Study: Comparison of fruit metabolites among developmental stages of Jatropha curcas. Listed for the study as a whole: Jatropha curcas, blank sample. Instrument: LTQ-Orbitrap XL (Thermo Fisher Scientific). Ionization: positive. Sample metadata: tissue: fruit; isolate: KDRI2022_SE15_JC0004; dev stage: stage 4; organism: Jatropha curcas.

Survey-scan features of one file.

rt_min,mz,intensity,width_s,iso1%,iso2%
12.74,333.082,1.3e6,14,15,2
12.74,145.050,1.0e6,45,-,-
12.84,284.134,8.9e5,10,7,-
12.84,383.145,7.4e5,8,17,-
12.88,102.091,3.3e6,28,-,-
12.88,158.003,1.4e6,16,-,-
13.04,102.091,3.3e6,21,-,-
13.04,158.003,1.6e6,21,-,-
13.14,314.144,5.7e5,10,13,-
13.17,538.127,6.6e5,12,15,9
13.20,298.150,1.4e6,8,11,-
13.30,121.122,1.2e6,10,-,-
13.36,102.091,3.4e6,11,-,-
13.36,145.050,7.4e5,9,-,-
13.52,145.050,7.4e5,19,-,-
13.61,206.048,6.2e5,12,6,-
13.65,370.113,1.6e6,12,16,-
13.65,208.061,1.3e6,14,11,-
13.78,102.091,3.3e6,12,-,-
13.81,158.003,1.8e6,13,-,-
13.84,102.091,3.0e6,7,-,-
13.97,158.003,2.0e6,13,-,-
14.06,102.091,2.8e6,8,-,-
14.06,158.003,1.9e6,15,-,-
14.06,145.050,6.7e5,19,-,-
14.16,102.091,3.1e6,10,-,-
14.16,245.066,3.0e6,12,11,1
14.16,227.055,1.3e6,12,10,-
14.16,209.045,1.2e6,12,11,-
14.16,262.092,9.4e5,12,11,2
14.16,139.039,6.0e5,12,6,-
14.19,345.082,1.3e6,10,14,-
14.22,121.086,1.3e6,8,5,-
14.32,102.091,3.0e6,17,-,-
14.35,367.150,1.2e6,8,19,-
14.35,254.139,5.5e5,10,13,-
14.42,102.091,2.8e6,10,-,-
14.54,199.060,1.0e6,9,10,-
14.57,181.050,6.3e5,11,9,-
14.60,121.122,9.3e5,17,-,-
